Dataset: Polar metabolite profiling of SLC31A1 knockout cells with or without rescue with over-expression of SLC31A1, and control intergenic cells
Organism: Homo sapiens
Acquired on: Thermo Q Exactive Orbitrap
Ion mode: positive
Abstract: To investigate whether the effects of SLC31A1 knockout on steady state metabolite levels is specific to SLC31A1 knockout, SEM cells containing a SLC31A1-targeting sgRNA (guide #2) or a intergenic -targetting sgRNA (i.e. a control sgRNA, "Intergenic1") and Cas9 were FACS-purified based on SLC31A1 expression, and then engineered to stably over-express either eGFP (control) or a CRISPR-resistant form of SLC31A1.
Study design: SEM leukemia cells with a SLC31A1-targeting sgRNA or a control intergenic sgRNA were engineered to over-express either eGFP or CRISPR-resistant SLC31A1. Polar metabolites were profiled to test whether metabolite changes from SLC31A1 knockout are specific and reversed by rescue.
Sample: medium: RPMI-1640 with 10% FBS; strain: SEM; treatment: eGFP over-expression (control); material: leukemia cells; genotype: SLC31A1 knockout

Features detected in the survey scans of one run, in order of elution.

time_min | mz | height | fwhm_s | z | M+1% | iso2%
7.01 | 206.066 | 2.4e5 | 10 | - | - | -
7.01 | 271.092 | 2.3e5 | 19 | - | - | -
7.01 | 274.140 | 2.2e5 | 10 | - | - | -
7.04 | 162.076 | 1.8e6 | 11 | - | - | -
7.04 | 261.144 | 1.7e6 | 11 | - | - | -
7.04 | 205.082 | 1.3e6 | 10 | - | - | -
7.04 | 217.118 | 1.2e6 | 45 | - | - | -
7.04 | 201.051 | 8.7e5 | 8 | - | - | -
7.04 | 121.040 | 7.6e5 | 10 | - | - | -
7.04 | 198.055 | 6.3e5 | 13 | - | - | -
7.04 | 188.055 | 5.9e5 | 10 | - | - | -
7.04 | 288.203 | 5.4e5 | 17 | - | - | -
7.04 | 158.027 | 5.0e5 | 11 | - | - | -
7.04 | 284.160 | 4.6e5 | 14 | - | - | -
7.04 | 216.098 | 3.8e5 | 13 | - | - | -
7.04 | 367.006 | 3.5e5 | 8 | - | - | -
7.04 | 144.042 | 3.4e5 | 6 | - | - | -
7.04 | 144.102 | 3.0e5 | 22 | - | - | -
7.04 | 226.071 | 2.6e5 | 6 | - | - | -
7.04 | 160.060 | 2.4e5 | 13 | - | - | -
7.04 | 220.082 | 2.3e5 | 21 | - | - | -
7.06 | 134.081 | 6.1e5 | 27 | - | - | -
7.06 | 170.056 | 3.5e5 | 10 | - | - | -
7.06 | 196.044 | 2.6e5 | 14 | - | - | -
7.06 | 190.071 | 2.5e5 | 60 | - | - | -
7.09 | 114.091 | 1.6e6 | 41 | 1 | 9 | -
7.09 | 284.034 | 1.3e6 | 11 | - | - | -
7.09 | 154.097 | 7.2e5 | 25 | - | - | -
7.09 | 147.076 | 5.6e5 | 18 | - | - | -
7.09 | 118.081 | 5.5e5 | 8 | - | - | -
7.09 | 151.098 | 4.5e5 | 17 | - | - | -
7.09 | 170.085 | 3.4e5 | 8 | - | - | -
7.09 | 158.045 | 2.9e5 | 19 | - | - | -
7.09 | 236.077 | 2.9e5 | 8 | - | - | -
7.09 | 225.098 | 2.7e5 | 32 | - | - | -
7.09 | 120.102 | 2.6e5 | 16 | - | - | -
7.09 | 139.098 | 2.3e5 | 8 | - | - | -
7.12 | 261.108 | 2.2e6 | 24 | 1 | 11 | -
7.12 | 182.048 | 1.3e6 | 10 | - | - | -
7.12 | 371.054 | 8.6e5 | 11 | - | - | -
7.12 | 332.134 | 5.3e5 | 14 | - | - | -
7.12 | 146.027 | 4.9e5 | 16 | - | - | -
7.12 | 356.218 | 4.8e5 | 8 | - | - | -
7.12 | 171.090 | 4.8e5 | 13 | - | - | -
7.12 | 118.082 | 4.2e5 | 10 | - | - | -
7.12 | 229.118 | 3.9e5 | 22 | - | - | -
7.12 | 96.081 | 3.8e5 | 13 | - | - | -
7.12 | 171.040 | 3.5e5 | 13 | - | - | -
7.12 | 178.107 | 3.2e5 | 11 | - | - | -
7.12 | 362.232 | 2.6e5 | 6 | - | - | -
7.12 | 392.288 | 2.6e5 | 114 | - | - | -
7.12 | 105.066 | 2.4e5 | 26 | - | - | -
7.12 | 203.066 | 2.3e5 | 19 | - | - | -
7.12 | 201.160 | 2.2e5 | 17 | - | - | -
7.14 | 187.108 | 2.8e6 | 16 | 1 | 10 | -
7.14 | 123.097 | 1.5e6 | 11 | - | - | -
7.14 | 85.076 | 1.3e6 | 6 | - | - | -
7.14 | 139.123 | 1.2e6 | 46 | - | - | -
7.14 | 98.071 | 1.0e6 | 16 | - | - | -
7.14 | 84.044 | 5.1e5 | 73 | - | - | -
7.14 | 159.113 | 4.8e5 | 16 | - | - | -
7.14 | 140.034 | 3.5e5 | 13 | - | - | -
7.14 | 165.127 | 2.9e5 | 10 | - | - | -
7.14 | 119.083 | 2.9e5 | 8 | - | - | -
7.14 | 255.043 | 2.7e5 | 13 | - | - | -
7.14 | 150.076 | 2.7e5 | 21 | - | - | -
7.14 | 195.051 | 2.7e5 | 13 | - | - | -
7.17 | 73.076 | 1.2e6 | 29 | - | - | -
7.17 | 126.102 | 4.2e5 | 14 | - | - | -
7.17 | 144.987 | 4.0e5 | 8 | - | - | -
7.17 | 118.090 | 3.1e5 | 11 | - | - | -
7.17 | 172.072 | 2.3e5 | 10 | - | - | -
7.20 | 217.082 | 9.8e5 | 22 | - | - | -
7.20 | 282.083 | 5.8e5 | 11 | - | - | -
7.20 | 206.988 | 3.5e5 | 10 | - | - | -
7.20 | 76.088 | 3.0e5 | 11 | - | - | -
7.20 | 229.191 | 2.6e5 | 25 | - | - | -
7.22 | 157.105 | 4.7e5 | 13 | - | - | -
7.22 | 204.159 | 3.7e5 | 16 | - | - | -
7.22 | 268.056 | 3.3e5 | 10 | - | - | -
7.22 | 299.118 | 2.8e5 | 22 | - | - | -
7.25 | 260.197 | 4.2e5 | 32 | - | - | -
7.28 | 244.094 | 4.1e5 | 25 | - | - | -
7.28 | 836.915 | 2.4e5 | 17 | - | - | -
7.28 | 147.047 | 2.4e5 | 8 | - | - | -
7.30 | 204.087 | 5.1e5 | 32 | - | - | -
7.30 | 169.097 | 3.2e5 | 29 | - | - | -
7.33 | 116.082 | 1.0e6 | 14 | - | - | -
7.33 | 116.100 | 5.4e5 | 19 | - | - | -
7.33 | 116.092 | 5.2e5 | 13 | - | - | -
7.33 | 116.050 | 3.1e5 | 19 | - | - | -
7.33 | 243.207 | 2.6e5 | 61 | - | - | -
7.35 | 157.097 | 2.9e6 | 22 | 1 | 10 | -
7.35 | 116.103 | 2.0e6 | 17 | - | - | -
7.35 | 116.078 | 2.0e6 | 10 | - | - | -
7.35 | 116.056 | 1.4e6 | 10 | - | - | -
7.35 | 137.034 | 1.3e6 | 14 | - | - | -
7.35 | 219.019 | 9.7e5 | 22 | - | - | -
7.35 | 122.089 | 7.8e5 | 19 | - | - | -
7.35 | 327.158 | 6.6e5 | 27 | - | - | -
